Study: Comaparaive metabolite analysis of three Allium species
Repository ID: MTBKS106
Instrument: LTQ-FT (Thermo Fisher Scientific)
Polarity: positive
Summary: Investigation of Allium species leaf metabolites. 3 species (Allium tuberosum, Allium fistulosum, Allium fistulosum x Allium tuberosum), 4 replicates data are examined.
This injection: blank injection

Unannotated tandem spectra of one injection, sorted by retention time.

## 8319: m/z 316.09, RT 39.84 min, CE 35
108.90 7
133.14 25
151.07 5
153.61 6
157.98 10
168.32 6
177.04 5
189.00 11
198.07 5
215.07 5
222.30 9
227.52 5
232.02 22
237.08 5
239.08 7
251.96 9
259.10 8
260.84 100
261.45 8
270.14 22
271.10 6
273.15 29
274.34 9
277.06 9
285.38 9
288.16 45
289.05 9
290.80 6
292.93 20
297.38 28
298.10 22
299.43 10
300.49 12
307.34 14
308.21 28
310.93 6

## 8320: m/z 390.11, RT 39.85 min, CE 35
136.15 8
138.35 7
164.17 20
165.14 22
266.18 6
277.33 6
285.32 8
286.76 7
298.10 23
308.05 100
313.41 8
321.98 25
330.38 24
332.00 5
333.04 10
334.93 24
336.09 15
343.24 6
346.08 15
348.27 6
349.84 12
352.86 12
353.77 18
354.40 19
359.17 12
362.20 5
365.24 9
371.16 54
372.20 73
373.86 14
374.85 27
375.97 32
377.66 9
380.54 17
381.52 12
383.16 12

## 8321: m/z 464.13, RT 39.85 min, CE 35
149.22 6
193.02 40
193.92 16
195.14 100
207.16 14
208.56 26
209.16 37
210.13 9
211.05 12
212.94 13
214.06 6
224.11 15
224.97 8
227.13 7
251.37 6
266.15 6
269.72 10
296.96 8
298.07 6
371.77 6
380.63 9
405.22 6
407.19 11
408.26 7
418.28 10
422.56 13
423.34 7
434.82 6
437.88 11
440.74 11
441.65 10
445.37 42
446.32 43
447.58 19
448.87 8
461.30 9

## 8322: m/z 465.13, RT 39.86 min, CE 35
195.16 57
196.05 21
208.15 17
209.16 13
210.01 16
210.92 16
237.09 12
281.27 18
282.73 19
289.02 16
338.32 32
357.32 12
372.33 16
373.13 32
384.17 13
397.32 11
407.12 12
409.94 14
411.11 15
415.23 15
418.95 24
421.30 56
422.27 32
423.72 100
427.03 21
433.71 22
437.25 23
439.90 21
441.50 22
446.16 59
447.01 91
447.63 12
449.55 56
452.79 14
455.93 25
465.39 12

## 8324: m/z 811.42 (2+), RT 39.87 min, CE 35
308.17 3
665.79 6
666.55 7
671.13 2
680.07 49
681.05 10
722.33 7
723.11 6
727.73 3
728.44 3
736.61 100
737.52 13
780.15 3
787.82 9
788.55 15
793.19 6
793.99 3
801.80 8
802.49 2
994.54 3
995.52 3
1065.47 8
1066.44 3
1164.57 14
1165.58 9
1166.56 3
1221.51 6
1222.59 4

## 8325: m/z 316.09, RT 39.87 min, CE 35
106.09 7
110.99 6
123.22 6
132.92 12
148.24 20
201.01 19
203.12 10
216.27 8
219.30 6
228.21 6
232.32 7
241.01 10
245.13 6
246.24 9
249.87 7
252.26 7
255.02 6
259.19 19
260.84 100
262.59 7
264.92 13
269.75 8
272.12 33
273.01 37
275.22 21
278.95 17
283.35 30
285.54 7
286.41 7
287.97 25
294.79 11
297.52 56
298.44 28
300.06 24
302.18 11
308.33 14

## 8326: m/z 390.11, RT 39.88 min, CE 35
123.33 7
135.57 6
137.13 16
164.26 15
192.04 8
208.09 5
216.87 7
247.13 8
251.20 10
297.91 7
303.19 7
306.37 6
308.00 100
313.10 6
316.11 7
320.46 8
322.05 22
326.33 14
333.52 8
334.66 34
336.22 6
343.09 19
344.04 14
345.39 9
347.21 8
353.45 12
354.18 12
358.58 6
360.16 10
362.60 31
366.45 13
371.72 44
372.42 73
374.34 16
375.10 15
380.68 11

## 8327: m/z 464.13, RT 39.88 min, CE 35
191.90 6
192.97 18
194.03 32
194.97 100
196.18 13
196.86 4
207.02 8
208.09 21
209.02 74
210.15 9
210.95 17
214.00 7
226.14 6
227.05 12
285.56 4
296.56 12
316.38 5
320.05 11
335.73 6
370.88 7
385.34 10
389.94 4
418.23 32
421.26 6
422.41 6
423.06 17
427.54 4
428.26 19
436.19 6
440.12 11
445.80 39
446.71 21
447.37 5
449.01 11
454.81 8
457.88 7

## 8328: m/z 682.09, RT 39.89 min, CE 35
411.08 3
426.97 41
441.91 100
515.99 20
664.05 21
665.92 2

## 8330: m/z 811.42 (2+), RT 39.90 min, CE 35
308.21 3
665.86 8
666.55 7
680.14 51
681.07 8
722.68 12
723.69 4
727.67 5
728.45 2
736.60 100
737.49 19
788.10 16
789.07 6
793.14 6
794.03 4
801.74 5
994.41 4
995.45 3
1065.43 5
1066.48 3
1164.58 14
1165.54 9
1166.55 4
1221.58 7
1222.69 4

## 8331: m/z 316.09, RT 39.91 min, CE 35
151.06 6
152.14 9
162.26 9
176.91 6
181.37 6
211.30 8
216.37 5
218.18 6
222.79 5
237.25 7
248.12 10
249.22 5
250.11 16
254.12 5
257.32 7
258.66 8
261.05 100
264.34 7
270.07 6
271.87 5
273.11 58
274.21 9
275.13 13
279.08 27
283.24 8
287.09 8
288.27 58
290.15 7
293.07 10
297.11 37
298.18 34
300.42 5
301.28 14
306.62 26
308.94 29
310.50 44

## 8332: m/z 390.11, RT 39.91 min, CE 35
122.13 7
143.34 6
148.37 7
153.21 7
164.01 14
165.24 13
166.01 6
178.75 11
192.90 7
213.04 11
248.46 8
276.24 12
278.23 9
283.18 14
308.00 100
312.91 8
322.05 20
330.41 11
331.12 6
334.37 16
335.11 8
338.85 9
343.66 6
344.42 7
348.87 19
362.45 16
367.34 6
371.34 27
372.27 88
373.13 6
373.85 7
374.88 26
375.80 22
377.00 6
380.48 7
385.50 6

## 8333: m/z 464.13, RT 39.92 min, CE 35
167.02 6
179.03 6
192.08 7
193.11 24
194.08 19
195.08 100
196.16 19
207.33 15
208.32 18
209.10 82
210.20 17
210.97 5
216.21 6
224.12 3
251.40 7
297.71 5
356.24 13
371.16 6
375.04 3
379.28 10
401.26 4
409.19 4
418.26 8
419.36 6
422.98 14
428.23 4
432.98 4
440.78 3
445.70 50
446.42 49
447.18 7
449.15 8
452.73 7
454.77 5
455.94 5
464.05 10

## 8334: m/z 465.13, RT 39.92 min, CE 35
195.10 58
196.08 11
208.20 10
209.15 21
209.97 12
225.39 9
234.06 13
252.22 9
279.34 7
281.11 37
282.06 10
307.90 28
309.10 10
319.97 7
373.25 19
381.80 7
401.31 8
405.32 8
407.08 14
413.66 7
415.40 9
418.72 19
419.37 13
420.88 9
422.52 7
423.78 75
428.76 24
430.94 14
438.20 7
441.68 56
444.15 8
446.35 57
447.14 100
449.04 34
449.91 20
453.35 9

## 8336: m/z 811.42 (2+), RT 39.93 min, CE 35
308.21 3
456.32 2
665.84 8
666.54 8
671.21 2
680.10 56
681.09 10
722.64 13
723.42 3
727.92 5
736.58 100
737.49 20
788.13 22
789.11 4
793.19 8
793.89 5
801.70 7
994.44 4
995.57 2
1065.47 6
1066.55 4
1164.54 17
1165.59 13
1166.66 4
1221.58 6
1222.59 5
1223.55 2

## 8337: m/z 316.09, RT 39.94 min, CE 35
119.31 5
133.01 12
144.38 31
151.17 12
175.25 14
176.03 13
177.12 8
182.28 18
214.98 6
219.44 9
228.35 12
244.99 6
246.11 9
250.07 14
251.78 8
256.34 11
261.05 100
263.02 13
264.98 6
269.74 8
270.73 22
272.81 47
274.07 8
279.11 72
286.66 16
288.23 23
288.86 20
290.95 20
293.56 20
294.27 9
295.13 20
297.19 59
298.14 37
302.02 10
307.00 12
308.21 61

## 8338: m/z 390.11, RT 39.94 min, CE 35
164.26 9
165.12 18
178.27 8
203.12 16
206.27 8
248.46 8
255.18 8
291.29 7
297.29 17
305.42 12
307.59 44
308.20 100
322.11 22
330.06 8
342.17 8
344.47 17
345.40 7
347.04 12
348.99 21
349.87 10
353.49 35
355.06 7
361.06 7
362.11 29
363.08 8
364.10 7
366.34 11
367.63 15
371.71 40
372.45 36
375.02 11
376.10 35
380.62 15
383.22 7
385.79 17
389.73 9

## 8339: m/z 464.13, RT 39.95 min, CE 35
193.03 33
194.09 39
195.00 100
195.97 15
207.09 22
208.10 15
209.17 83
210.12 12
211.10 7
212.95 5
223.00 7
225.72 13
226.97 19
249.92 16
279.30 6
295.36 7
371.03 7
379.43 5
394.54 7
404.07 7
405.10 5
405.87 5
414.47 6
418.20 6
422.13 6
423.05 23
432.22 11
433.37 5
434.49 7
438.19 5
445.57 49
446.41 30
448.82 8
450.25 7
454.68 12
463.76 5

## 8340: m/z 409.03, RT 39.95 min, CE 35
160.35 2
236.97 2
253.22 5
282.50 3
321.15 5
331.29 3
335.46 2
337.26 2
338.32 2
340.40 4
348.47 4
351.06 2
351.88 3
353.60 3
363.14 9
365.81 3
366.88 3
367.56 7
368.30 2
374.49 2
380.05 3
380.94 2
390.33 100
391.35 24
392.43 8
393.04 20
394.11 15
399.88 2
401.09 3

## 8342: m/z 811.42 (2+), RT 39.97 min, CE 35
665.80 6
666.55 7
680.09 48
681.09 8
722.39 8
723.01 6
727.67 3
728.59 2
736.56 100
737.49 17
787.79 8
788.55 10
792.77 2
793.40 5
794.16 6
801.77 4
994.57 3
995.53 2
1065.52 8
1066.52 5
1164.58 16
1165.55 11
1166.65 3
1221.52 7
1222.60 4

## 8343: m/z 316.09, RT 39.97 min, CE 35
136.86 5
169.12 4
175.36 9
176.15 5
177.06 4
193.17 4
203.22 5
204.31 5
205.20 5
217.05 6
227.38 14
231.47 4
241.28 4
249.71 7
252.65 5
255.01 12
261.10 100
267.19 4
271.02 5
272.80 55
273.97 4
275.00 23
279.19 23
280.28 10
283.12 9
284.39 4
285.64 7
286.30 6
288.26 4
294.06 4
297.41 46
298.15 22
299.02 8
300.26 11
306.89 13
315.73 9

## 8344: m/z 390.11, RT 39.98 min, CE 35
137.03 13
164.39 25
165.14 21
166.47 20
200.87 9
205.40 12
206.26 8
217.35 7
272.93 10
277.12 7
283.64 9
289.64 7
297.77 9
307.98 100
321.97 19
322.63 12
324.44 10
326.29 9
332.16 12
332.90 8
333.93 9
335.06 15
342.48 9
343.28 22
344.11 26
349.30 18
354.10 14
360.30 10
363.06 8
371.33 36
372.40 94
374.80 11
375.98 16
380.36 15
382.46 17
390.25 17

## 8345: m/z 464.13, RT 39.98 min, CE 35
166.95 5
181.10 4
193.02 27
194.10 24
194.96 94
196.15 12
207.04 8
208.09 17
209.14 100
210.81 32
227.00 7
252.28 4
253.21 6
282.05 4
348.18 10
370.68 4
371.60 9
378.91 5
383.42 6
403.77 10
404.71 6
408.14 5
417.48 6
418.28 9
419.36 4
422.38 10
423.04 13
432.34 7
436.28 11
440.70 17
443.55 9
445.31 26
446.20 28
448.14 7
449.08 13
464.04 4

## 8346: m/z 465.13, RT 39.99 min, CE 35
179.15 7
189.03 6
193.23 9
194.07 7
195.15 20
196.09 8
208.96 24
210.09 7
211.25 8
226.82 7
283.29 15
294.23 6
302.15 6
372.89 12
390.77 10
392.90 8
400.93 7
407.98 8
408.68 8
418.33 8
419.05 17
422.08 8
423.72 66
428.39 7
430.86 11
433.48 7
437.16 13
441.59 13
443.94 7
446.35 48
447.06 100
448.34 10
449.01 20
450.70 12
461.06 7
464.94 8

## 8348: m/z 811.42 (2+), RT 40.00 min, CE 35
308.21 3
538.25 2
666.07 11
667.05 3
680.09 50
680.99 13
722.36 6
723.05 11
727.73 4
728.60 3
736.59 100
737.42 20
738.11 3
787.91 13
788.70 9
793.20 6
794.06 5
801.77 7
994.47 4
995.56 3
1065.45 8
1066.49 3
1164.59 17
1165.58 11
1166.58 4
1221.65 7
1222.57 5

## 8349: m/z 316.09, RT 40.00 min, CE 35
94.24 5
120.08 18
132.26 6
134.14 8
157.17 12
174.57 43
177.08 10
189.19 6
195.14 9
202.98 18
221.30 6
227.37 9
228.03 13
231.72 18
237.09 7
240.19 6
244.10 12
250.19 19
253.04 12
256.21 8
260.95 100
269.84 16
271.90 14
273.11 32
274.12 19
276.35 16
286.22 11
288.02 48
290.81 7
297.28 98
297.98 42
299.19 15
301.06 30
306.41 32
307.74 8
308.72 12

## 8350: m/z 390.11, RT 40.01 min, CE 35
164.15 27
165.07 14
207.22 19
211.22 9
251.19 10
264.12 8
283.21 11
285.35 16
292.41 11
297.90 38
307.91 100
316.25 11
321.73 22
330.31 22
332.02 10
335.05 8
340.82 11
344.19 23
346.28 64
348.38 24
349.25 38
354.39 32
355.19 18
357.68 13
358.34 15
359.02 13
362.23 8
363.91 8
367.80 15
371.29 42
372.25 93
374.90 79
375.73 44
376.37 15
380.70 13
382.14 11

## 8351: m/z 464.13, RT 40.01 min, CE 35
192.72 20
194.15 47
195.06 100
206.91 5
208.24 26
209.11 85
210.15 9
211.12 12
251.02 8
297.99 11
320.35 6
338.03 21
345.13 6
347.40 7
365.30 6
365.91 7
370.67 6
372.13 5
398.92 7
405.84 5
415.13 14
418.23 5
419.92 9
422.75 21
427.00 6
431.06 9
432.48 6
440.47 7
443.42 5
444.35 5
445.38 52
446.33 52
447.09 18
448.09 7
449.05 17
456.68 8

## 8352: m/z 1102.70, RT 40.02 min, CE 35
339.15 7
358.15 2
391.18 3
392.17 2
485.29 21
486.24 17
487.12 5
504.26 9
505.26 3
514.30 3
536.30 3
598.76 3
599.49 3
607.40 11
608.34 2
632.27 4
647.27 27
648.40 30
665.23 100
666.27 99
746.36 4
835.28 5
874.48 2
875.49 3
876.48 3
892.46 12
893.48 5
971.53 3
989.48 5
1043.68 7
1044.54 31
1073.96 2
1074.64 2
1083.82 8
1084.60 49

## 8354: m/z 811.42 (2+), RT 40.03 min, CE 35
308.20 3
538.21 2
666.03 14
666.81 3
680.08 54
680.99 10
722.65 11
723.54 5
727.73 7
736.60 100
737.49 20
780.69 2
787.85 10
788.55 16
793.14 7
794.04 6
801.80 6
994.45 5
995.61 3
1065.51 6
1066.45 4
1164.52 17
1165.54 9
1166.63 4
1221.54 5
1222.60 5

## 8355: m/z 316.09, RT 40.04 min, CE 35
115.84 6
127.80 5
132.94 4
135.07 6
157.09 2
160.01 4
171.94 3
187.28 3
187.94 2
190.20 7
197.13 3
210.75 3
220.03 5
223.22 4
230.36 3
231.39 3
247.04 3
248.26 11
255.56 4
259.60 4
260.98 100
271.16 6
272.93 24
273.89 3
275.02 4
279.17 14
280.34 3
283.53 7
288.01 26
294.18 11
297.56 21
298.37 5
300.48 54
302.21 4
307.10 4
308.31 17

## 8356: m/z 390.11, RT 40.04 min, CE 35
146.16 6
164.23 19
165.04 19
175.28 7
188.21 8
222.11 22
253.22 7
259.09 5
265.06 14
272.38 9
275.45 6
284.63 8
298.33 18
307.90 100
310.87 14
317.89 10
322.09 11
327.86 6
330.78 10
332.26 11
333.20 7
343.17 7
344.13 37
345.99 17
346.83 6
349.09 12
354.22 16
357.36 16
362.53 14
371.47 51
372.36 73
374.34 22
375.25 19
378.48 13
380.85 9
390.01 8

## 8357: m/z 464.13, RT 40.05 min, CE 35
178.98 11
193.21 26
194.14 48
195.03 100
196.04 14
207.01 17
208.09 38
209.08 88
210.03 14
210.98 20
212.07 10
223.19 8
223.92 5
226.56 19
249.65 9
253.26 5
279.19 8
296.25 6
322.19 5
372.10 14
379.34 5
400.27 8
403.64 5
408.94 5
418.08 9
421.32 9
422.76 24
427.74 22
433.43 9
434.60 6
440.63 6
445.49 48
446.33 56
446.99 5
455.16 6
455.78 7

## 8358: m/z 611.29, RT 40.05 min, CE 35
174.07 2
195.08 12
196.14 5
236.15 6
237.22 4
365.22 5
366.19 12
367.22 3
368.29 7
369.21 8
397.23 44
398.23 100
399.23 15
435.16 3
436.20 8
437.14 13
438.20 2
448.22 38
449.21 94
450.32 17
578.20 32
579.28 8
592.29 3
593.32 3

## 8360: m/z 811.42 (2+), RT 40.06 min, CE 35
308.13 5
439.22 3
456.32 2
538.24 3
626.29 2
657.77 3
665.87 8
666.51 17
679.80 37
680.48 46
681.50 5
722.62 13
723.52 3
727.69 8
736.31 80
737.07 100
779.65 2
787.90 13
788.56 14
789.41 2
792.90 7
793.71 11
801.68 9
802.53 3
994.49 7
995.49 5
1065.41 12
1066.54 6
1164.57 25
1165.57 14
1166.69 4
1221.57 11
1222.59 5
1223.57 3
1358.59 2

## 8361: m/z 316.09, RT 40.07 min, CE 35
132.93 8
151.98 3
159.25 3
161.00 5
162.16 4
177.13 3
185.28 3
203.22 9
228.02 7
250.04 3
251.00 5
254.32 8
255.64 4
258.16 13
259.19 7
259.88 4
261.12 100
270.40 10
272.70 41
273.37 15
274.48 18
275.19 4
279.03 16
279.94 12
286.21 4
287.98 18
290.77 3
294.50 7
295.30 6
297.07 16
297.87 12
298.59 5
299.62 3
301.30 19
306.96 20
308.78 3

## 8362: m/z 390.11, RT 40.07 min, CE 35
137.17 11
164.23 21
165.14 21
193.89 7
204.18 6
237.14 10
244.52 8
258.95 6
260.21 9
263.25 10
289.01 6
305.56 11
307.94 100
321.97 17
327.52 9
331.10 8
332.01 11
333.55 7
334.53 9
344.63 10
346.35 6
347.13 9
352.25 8
358.32 10
360.73 14
362.78 9
366.99 6
371.42 27
372.29 52
373.17 8
375.19 29
376.09 14
380.87 8
381.77 10
382.67 9
390.09 9

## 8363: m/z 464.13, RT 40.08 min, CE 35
192.09 7
193.32 11
194.13 22
195.14 100
196.07 12
206.95 9
207.97 23
209.09 67
210.06 5
211.08 13
226.90 12
288.90 5
291.70 6
328.17 4
338.03 5
343.26 5
371.11 5
389.04 5
391.96 10
399.71 5
403.34 5
407.01 5
408.87 6
410.21 6
415.18 10
420.74 5
422.41 12
423.06 11
431.33 10
435.11 11
436.41 5
443.61 9
445.26 41
446.15 41
449.04 18
456.20 6

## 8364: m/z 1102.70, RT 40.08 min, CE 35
339.27 7
357.78 2
372.24 6
391.34 3
485.30 24
486.22 19
487.17 7
504.18 5
505.24 3
515.23 3
536.30 4
607.25 9
608.41 11
632.41 3
647.30 30
648.40 26
664.68 8
665.34 98
666.38 100
712.43 4
745.47 5
779.48 3
817.33 3
834.22 6
835.25 3
874.47 4
891.57 5
892.69 16
893.39 9
923.48 3
971.48 7
989.45 4
1043.43 8
1044.49 28
1083.48 12
1084.57 50

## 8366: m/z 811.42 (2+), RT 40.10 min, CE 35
308.28 4
421.25 2
439.21 4
456.23 4
538.27 3
555.19 3
666.10 21
666.90 2
679.79 41
680.54 51
722.70 18
727.70 5
728.63 4
736.34 100
737.07 95
737.97 5
788.09 29
789.04 11
793.07 8
793.92 7
801.78 10
994.63 6
1065.48 12
1066.51 6
1164.56 22
1165.54 16
1166.66 7
1221.57 11
1222.58 8
1223.63 3
1358.67 2
